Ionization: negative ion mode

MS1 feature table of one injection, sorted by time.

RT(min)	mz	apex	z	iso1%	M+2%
18.46	103.414	1.9e5	-	-	-
18.46	134.973	1.9e5	-	-	-
18.46	139.001	1.8e5	-	-	-
18.46	188.870	1.8e5	-	-	-
18.46	661.452	1.8e5	-	-	-
18.46	356.905	1.7e5	-	-	-
18.46	590.817	1.7e5	-	-	-
18.46	122.931	1.5e5	-	-	-
18.46	458.828	1.5e5	-	-	-
18.46	294.769	1.5e5	-	-	-
18.46	375.924	1.4e5	-	-	-
18.46	334.733	1.4e5	-	-	-
18.46	400.654	1.3e5	-	-	-
18.46	817.403	1.3e5	-	-	-
18.46	383.890	1.1e5	-	-	-
18.46	87.974	1.1e5	-	-	-
18.46	547.326	1.1e5	-	-	-
18.46	85.752	1.0e5	-	-	-
18.46	334.924	1.0e5	-	-	-
18.46	322.890	9.7e4	-	-	-
18.46	586.819	9.4e4	-	-	-
18.46	481.889	9.3e4	-	-	-
18.46	694.805	9.1e4	-	-	-
18.46	103.028	8.5e4	-	-	-
18.46	347.712	7.2e4	-	-	-
18.46	571.822	7.1e4	-	-	-
18.46	295.047	6.6e4	-	-	-
18.48	246.898	3.3e5	-	-	-
18.48	454.352	2.4e5	2	64	-
18.48	468.856	1.8e5	-	-	-
18.48	403.879	1.6e5	-	-	-
18.48	697.110	1.2e5	-	-	-
18.48	655.292	1.0e5	-	-	-
18.48	271.946	9.8e4	-	-	-
18.48	895.375	5.2e5	-	-	-
18.48	772.752	5.0e5	-	-	-
18.48	228.920	4.8e5	-	-	-
18.48	203.987	4.2e5	-	-	-
18.48	296.920	3.3e5	-	-	-
18.48	588.837	3.3e5	-	-	-
18.48	692.787	3.0e5	-	-	-
18.48	932.700	2.9e5	-	-	-
18.48	165.974	2.9e5	-	-	-
18.48	732.431	2.9e5	-	-	-
18.48	866.725	2.5e5	-	-	-
18.48	838.400	2.5e5	-	-	-
18.48	767.754	2.1e5	-	-	-
18.48	620.816	1.9e5	-	-	-
18.48	182.924	1.5e5	-	-	-
18.48	163.994	1.4e5	-	-	-
18.48	600.818	9.6e4	-	-	-
18.48	441.105	6.9e4	-	-	-
18.48	611.815	5.2e4	-	-	-
18.50	648.121	1.6e5	-	-	-
18.50	295.038	1.5e5	-	-	-
18.50	440.893	1.1e5	-	-	-
18.50	612.852	8.4e4	-	-	-
18.50	506.872	8.1e4	-	-	-
18.51	228.923	4.7e5	-	-	-
18.51	825.232	4.5e5	-	-	-
18.51	792.248	4.5e5	2	63	-
18.51	309.952	3.6e5	-	-	-
18.51	334.880	3.3e5	-	-	-
18.51	400.847	2.9e5	-	-	-
18.51	229.024	2.6e5	-	-	-
18.51	813.740	1.9e5	-	-	-
18.51	189.008	1.9e5	-	-	-
18.51	123.003	1.8e5	-	-	-
18.51	150.963	1.8e5	-	-	-
18.51	400.834	1.7e5	-	-	-
18.51	401.081	1.7e5	-	-	-
18.51	440.830	1.4e5	-	-	-
18.51	288.888	1.4e5	-	-	-
18.51	83.726	1.2e5	-	-	-
18.51	417.905	1.0e5	-	-	-
18.51	101.013	8.7e4	-	-	-
18.51	469.851	8.3e4	-	-	-
18.51	81.991	7.9e4	-	-	-
18.51	655.793	7.7e4	-	-	-
18.51	394.853	7.6e4	-	-	-
18.53	348.059	5.9e4	-	-	-
18.53	256.927	4.8e5	-	-	-
18.53	696.776	4.4e5	-	-	-
18.53	789.744	4.0e5	-	-	-
18.53	548.830	3.4e5	-	-	-
18.53	825.065	3.3e5	-	-	-
18.53	931.197	2.9e5	-	-	-
18.53	388.888	2.6e5	-	-	-
18.53	147.963	2.5e5	-	-	-
18.53	76.200	2.1e5	-	-	-
18.53	114.020	1.9e5	-	-	-
18.53	70.313	1.8e5	-	-	-
18.53	315.403	1.7e5	-	-	-
18.53	91.638	1.4e5	-	-	-
18.53	271.938	1.2e5	-	-	-
18.53	93.861	1.2e5	-	-	-
18.53	438.866	1.1e5	-	-	-
18.53	527.831	9.5e4	-	-	-
18.53	601.807	9.3e4	-	-	-
18.53	478.858	8.4e4	-	-	-
18.53	72.535	8.0e4	-	-	-
18.53	390.924	7.6e4	-	-	-
18.53	428.882	5.9e4	-	-	-
18.53	574.822	5.8e4	-	-	-
18.55	400.662	1.0e5	-	-	-
18.56	399.885	5.4e5	1	43	-
18.56	560.318	5.2e5	2	72	-
18.56	91.640	4.7e5	-	-	-
18.56	760.760	3.5e5	-	-	-
18.56	168.962	3.2e5	-	-	-
18.56	99.007	3.1e5	-	-	-
18.56	362.892	3.1e5	-	-	-
18.56	873.719	2.9e5	-	-	-
18.56	237.933	2.8e5	-	-	-
18.56	860.388	2.8e5	-	-	-
18.56	726.781	2.7e5	-	-	-
18.56	673.800	2.5e5	-	-	-
18.56	122.972	2.5e5	-	-	-
18.56	979.349	2.4e5	-	-	-
18.56	951.197	2.2e5	-	-	-
18.56	402.885	2.2e5	-	-	-
18.56	707.775	2.0e5	-	-	-
18.56	73.978	2.0e5	-	-	-
18.56	825.399	1.9e5	-	-	-
18.56	122.932	1.8e5	-	-	-
18.56	489.854	1.7e5	-	-	-
18.56	82.087	1.6e5	-	-	-
18.56	732.764	1.6e5	-	-	-
18.56	188.873	1.5e5	-	-	-
18.56	363.887	1.5e5	-	-	-
18.56	284.959	1.1e5	-	-	-
18.56	73.728	1.1e5	-	-	-
18.56	87.974	1.1e5	-	-	-
18.56	188.956	1.0e5	-	-	-
18.56	699.777	7.8e4	-	-	-
18.56	608.791	6.7e4	-	-	-
18.58	646.791	5.5e4	-	-	-
18.58	826.735	4.6e5	-	-	-
18.58	162.966	3.9e5	-	-	-
18.58	79.865	3.2e5	-	-	-
18.58	803.075	2.7e5	3	82	-
18.58	719.100	2.4e5	-	-	-
18.58	527.331	2.2e5	-	-	-
18.58	667.285	1.9e5	-	-	-
18.58	838.399	1.7e5	3	118	-
18.58	684.113	1.4e5	-	-	-
18.58	420.865	1.3e5	-	-	-
18.58	456.895	8.7e4	-	-	-
18.58	268.910	5.7e4	-	-	-
18.60	440.836	9.5e4	-	-	-
18.60	612.759	6.2e4	-	-	-
18.60	767.754	2.5e5	-	-	-
18.60	984.181	2.4e5	-	-	-
18.60	865.731	1.8e5	-	-	-
18.60	354.893	9.8e4	-	-	-
18.60	697.444	8.9e4	-	-	-
18.60	400.826	7.4e4	-	-	-
18.60	395.897	6.4e4	-	-	-
18.60	269.041	5.9e4	-	-	-
18.60	367.700	5.4e4	-	-	-
18.62	522.864	4.6e5	-	-	-
18.63	89.025	5.6e5	-	-	-
18.63	580.314	3.2e5	2	71	-
18.63	878.216	3.2e5	2	75	-
18.63	966.019	2.5e5	-	-	-
18.63	683.779	2.2e5	-	-	-
18.63	102.990	2.2e5	-	-	-
18.63	76.200	2.1e5	-	-	-
18.63	392.856	2.1e5	-	-	-
18.63	73.978	1.9e5	-	-	-
18.63	229.021	1.8e5	-	-	-
18.63	951.696	1.7e5	-	-	-
18.63	315.903	1.7e5	-	-	-
18.63	401.077	1.4e5	-	-	-
18.63	295.034	1.2e5	-	-	-
18.63	161.976	1.1e5	-	-	-
18.63	100.219	1.1e5	-	-	-
18.63	505.849	1.1e5	-	-	-
18.63	248.895	1.0e5	-	-	-
18.63	336.891	9.4e4	-	-	-
18.63	485.855	8.3e4	-	-	-
18.63	418.905	5.2e4	-	-	-
18.65	614.805	5.1e5	-	-	-
18.65	162.954	4.7e5	-	-	-
18.65	845.232	4.4e5	-	-	-
18.65	343.898	4.4e5	-	-	-
18.65	408.884	4.1e5	-	-	-
18.65	167.961	4.0e5	-	-	-
18.65	162.954	3.8e5	-	-	-
18.65	790.078	3.3e5	-	-	-
18.65	294.891	3.3e5	-	-	-
18.65	567.832	3.1e5	-	-	-
18.65	759.767	3.1e5	-	-	-
18.65	185.977	2.8e5	-	-	-
18.65	754.757	2.6e5	-	-	-
18.65	191.951	2.2e5	-	-	-
18.65	100.002	2.2e5	-	-	-
18.65	860.722	2.2e5	-	-	-
18.65	706.785	1.9e5	-	-	-
18.65	82.973	1.7e5	-	-	-
